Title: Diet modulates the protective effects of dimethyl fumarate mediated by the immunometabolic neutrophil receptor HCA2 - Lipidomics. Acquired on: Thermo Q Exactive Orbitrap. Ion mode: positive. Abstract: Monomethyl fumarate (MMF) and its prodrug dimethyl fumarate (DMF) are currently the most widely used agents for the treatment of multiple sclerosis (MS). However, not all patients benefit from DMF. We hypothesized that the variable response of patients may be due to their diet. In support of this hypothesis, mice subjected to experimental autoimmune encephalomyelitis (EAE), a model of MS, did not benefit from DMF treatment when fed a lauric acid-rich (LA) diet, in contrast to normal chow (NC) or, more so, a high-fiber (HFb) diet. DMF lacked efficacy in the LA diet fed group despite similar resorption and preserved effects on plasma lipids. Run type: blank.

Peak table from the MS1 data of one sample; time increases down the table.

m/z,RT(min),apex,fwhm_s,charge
945.808,19.71,4.7e4,12,1
1110.790,19.71,4.2e4,103,-
830.725,19.71,3.5e4,24,-
663.629,19.71,3.2e4,8,-
896.882,19.71,3.1e4,92,-
493.425,19.71,3.0e4,14,-
927.726,19.71,3.0e4,21,-
552.507,19.71,2.9e4,23,-
776.836,19.71,2.8e4,82,-
912.766,19.71,2.7e4,15,-
880.829,19.71,2.6e4,72,-
698.666,19.71,2.6e4,7,-
1182.765,19.71,2.5e4,69,-
954.833,19.71,2.3e4,28,-
760.714,19.73,1.0e5,8,1
1137.824,19.73,8.7e4,8,2
2257.610,19.73,7.3e4,7,1
738.733,19.73,6.2e4,9,1
901.711,19.73,5.1e4,18,1
1140.823,19.73,4.9e4,9,-
1540.435,19.73,4.0e4,5,1
1127.779,19.73,3.4e4,44,-
1030.820,19.73,3.3e4,67,-
791.829,19.73,3.3e4,132,-
729.637,19.73,2.8e4,25,-
948.783,19.73,2.5e4,18,-
608.936,19.73,2.3e4,109,-
789.657,19.75,1.1e5,8,1
813.637,19.75,8.9e4,13,1
774.839,19.75,7.4e4,181,-
790.725,19.75,5.6e4,9,1
896.755,19.75,4.8e4,16,-
991.804,19.75,3.8e4,90,-
949.787,19.75,3.3e4,25,-
953.741,19.75,3.1e4,20,1
1087.823,19.75,2.8e4,33,-
828.893,19.75,2.7e4,76,-
1209.785,19.75,2.2e4,60,-
784.702,19.77,6.7e4,10,1
885.673,19.77,4.8e4,13,-
617.568,19.77,4.4e4,141,1
768.743,19.77,3.6e4,7,-
880.717,19.77,3.0e4,12,-
411.094,19.77,2.9e4,203,-
1260.782,19.77,2.6e4,99,-
747.888,19.77,2.3e4,144,-
655.855,19.77,2.2e4,120,-
649.895,19.77,2.2e4,17,-
866.781,19.79,5.0e4,20,1
922.761,19.79,3.5e4,70,-
728.689,19.82,6.2e4,10,-
729.692,19.82,5.2e4,16,-
548.475,19.82,3.3e4,24,-
688.696,19.82,2.7e4,6,-
519.440,19.82,2.5e4,21,-
964.869,19.82,2.5e4,48,-
812.899,19.82,2.2e4,124,-
923.768,19.84,5.3e4,35,1
829.690,19.84,4.2e4,28,1
2331.620,19.87,6.4e4,5,1
839.652,19.87,4.7e4,18,1
605.584,19.87,3.8e4,100,-
2051.566,19.87,3.2e4,7,1
717.885,19.87,2.7e4,106,-
951.043,19.87,2.3e4,82,-
554.906,19.90,6.7e4,306,-
718.640,19.90,3.8e4,22,-
1174.333,19.90,3.3e4,6,2
677.643,19.90,3.0e4,15,-
824.733,19.90,2.7e4,21,-
371.240,19.92,3.9e4,218,-
775.622,19.92,3.1e4,16,-
1886.532,19.92,3.0e4,6,-
643.527,19.92,2.2e4,13,-
693.107,19.92,2.2e4,21,-
481.425,19.94,2.8e4,24,-
626.846,19.94,2.5e4,131,-
910.771,19.94,2.4e4,15,-
614.483,19.94,2.2e4,11,3
1614.458,19.97,5.0e4,7,1
887.764,19.97,2.9e4,12,-
703.867,19.97,2.4e4,16,-
896.768,19.99,3.0e5,15,1
757.631,19.99,1.8e5,9,1
752.676,19.99,1.6e5,9,1
917.699,19.99,3.0e4,11,-
838.749,19.99,2.9e4,17,-
941.819,19.99,2.6e4,23,-
1003.584,20.01,1.0e5,6,1
693.542,20.01,9.8e4,8,1
1211.842,20.01,7.9e4,5,2
2406.644,20.01,7.2e4,5,-
801.636,20.01,6.4e4,18,1
1070.836,20.01,5.3e4,153,-
688.587,20.01,5.2e4,8,-
1073.808,20.01,4.9e4,30,-
1215.337,20.01,4.7e4,5,-
647.558,20.01,4.1e4,33,-
642.603,20.01,4.0e4,22,1
1128.789,20.01,3.8e4,33,-
1072.806,20.01,2.8e4,7,-
976.847,20.01,2.6e4,19,-
849.694,20.03,1.6e5,20,1
717.636,20.03,7.3e4,19,-
905.685,20.03,6.6e4,24,1
974.718,20.03,4.1e4,7,1
718.567,20.03,2.4e4,13,-
1020.786,20.03,2.4e4,29,-
921.843,20.03,2.3e4,22,-
965.057,20.03,2.2e4,36,-
581.907,20.03,2.2e4,9,-
844.740,20.05,1.4e5,22,1
730.705,20.05,1.4e5,9,1
708.722,20.05,9.0e4,11,1
964.785,20.05,4.3e4,37,-
507.440,20.05,3.9e4,20,-
774.729,20.07,1.5e5,11,1
752.749,20.07,1.1e5,11,1
760.905,20.07,2.7e4,15,-
800.746,20.07,2.2e4,7,-
827.652,20.10,9.2e4,15,1
1248.851,20.12,7.5e4,7,2
2481.663,20.12,6.7e4,7,1
856.841,20.12,5.3e4,75,-
853.668,20.12,3.6e4,14,-
894.845,20.12,3.6e4,128,-
743.652,20.12,2.7e4,16,-
847.823,20.14,4.5e4,10,-
742.705,20.14,3.8e4,9,-
533.455,20.14,3.0e4,38,-
2198.597,20.14,2.4e4,5,-
747.885,20.14,2.3e4,24,-
1512.462,20.17,2.4e5,8,-
1689.471,20.17,5.6e4,6,1
722.505,20.17,2.3e4,12,-
549.506,20.17,2.2e4,13,-
690.881,20.19,3.6e4,173,-
852.764,20.19,2.7e4,10,-
340.157,20.19,2.6e4,19,-
916.795,20.19,2.5e4,11,-
954.832,20.19,2.4e4,16,-
1028.834,20.22,3.1e4,9,-
1005.759,20.22,2.8e4,10,-
950.801,20.24,1.4e5,16,1
789.637,20.24,1.1e5,8,1
955.756,20.24,1.1e5,21,1
1285.859,20.24,6.0e4,5,2
2556.677,20.24,5.8e4,5,-
864.713,20.24,4.7e4,19,-
2558.674,20.24,4.5e4,7,-
874.869,20.24,4.5e4,13,1
495.440,20.26,2.0e5,11,1
929.741,20.26,8.7e4,22,1
276.196,20.26,7.9e4,126,-
1005.823,20.26,7.7e4,45,1
919.815,20.26,3.5e4,31,-
845.799,20.26,3.3e4,17,-
844.823,20.26,2.7e4,60,-
688.587,20.26,2.6e4,5,-
1034.795,20.26,2.4e4,13,-
745.594,20.28,3.3e4,28,-
744.911,20.28,3.3e4,108,-
652.878,20.28,3.2e4,64,-
619.527,20.28,2.8e4,32,-
521.456,20.30,2.0e5,14,1
815.652,20.30,1.7e5,12,1
924.784,20.30,1.1e5,21,1
858.755,20.30,9.5e4,19,1
863.710,20.30,8.3e4,21,-
1326.365,20.30,6.9e4,9,-
690.702,20.30,4.1e4,26,-
940.799,20.30,3.5e4,5,-
310.235,20.30,3.2e4,176,-
838.748,20.30,3.2e4,11,1
549.522,20.30,3.1e4,69,-
1586.480,20.33,2.3e5,9,-
705.581,20.33,1.8e5,15,1
1323.868,20.33,1.3e5,7,2
919.702,20.33,7.8e4,25,-
2631.700,20.33,6.4e4,7,-
731.579,20.33,5.2e4,22,1
901.779,20.33,3.3e4,15,-
674.632,20.33,3.3e4,46,-
467.409,20.33,3.1e4,8,-
723.840,20.33,2.9e4,68,-
636.579,20.33,2.7e4,8,-
841.668,20.35,2.1e5,10,1
550.490,20.35,2.0e5,22,-
547.471,20.35,1.4e5,15,-
1409.093,20.35,1.2e5,14,1
823.511,20.35,1.2e5,47,1
656.618,20.35,1.2e5,9,1
696.628,20.35,9.9e4,13,-
731.651,20.35,9.8e4,11,1
700.626,20.35,8.9e4,11,1
406.330,20.35,8.8e4,363,-
867.683,20.35,7.8e4,15,1
760.823,20.35,7.5e4,148,-
722.738,20.35,7.4e4,9,-
697.630,20.35,7.2e4,11,-
